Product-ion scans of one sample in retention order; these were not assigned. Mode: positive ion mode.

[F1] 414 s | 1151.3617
strong (>30%): 782.5651 760.5846 1151.3579
medium (5-30%): 783.5710 184.0730 761.5874 723.4836

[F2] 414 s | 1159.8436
strong (>30%): 1159.8473
medium (5-30%): 760.5896 761.5876
weak (<5%): 762.5925 782.5685 763.5863 184.0737 798.6028 764.5882 779.5530 780.0485 504.3396 835.5970 1031.7255

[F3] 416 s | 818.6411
strong (>30%): 760.5834 184.0730 810.5991
weak (<5%): 677.5496

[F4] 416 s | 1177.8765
strong (>30%): 810.5989 760.5816 1177.8762 761.5873 786.6027 784.5778 834.5934 811.5986 783.5656 782.5688
medium (5-30%): 184.0728 762.5889 833.5952 787.6050

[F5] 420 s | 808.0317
strong (>30%): 787.6022 786.5985 184.0732 788.6032
medium (5-30%): 749.5084 625.5168 185.0762

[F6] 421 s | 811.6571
strong (>30%): 184.0731 185.0759
medium (5-30%): 809.0063 125.0005

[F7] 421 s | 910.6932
strong (>30%): 810.5999 811.6035
medium (5-30%): 910.6964 184.0745
weak (<5%): 786.6060

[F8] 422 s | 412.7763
strong (>30%): 319.1950 412.7753
medium (5-30%): 323.2246

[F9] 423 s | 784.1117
strong (>30%): 184.0733

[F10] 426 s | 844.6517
strong (>30%): 786.6010
medium (5-30%): 844.6490 184.0736

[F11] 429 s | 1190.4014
strong (>30%): 808.5769 786.5986
medium (5-30%): 787.6067 809.5829 184.0724
weak (<5%): 774.6014

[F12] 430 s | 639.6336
strong (>30%): 639.6389 88.1141 534.5262
medium (5-30%): 264.2674 622.3188 552.5294
weak (<5%): 552.5526 264.2608 566.2440

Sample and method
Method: positive mode
Run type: pooled QC
Title: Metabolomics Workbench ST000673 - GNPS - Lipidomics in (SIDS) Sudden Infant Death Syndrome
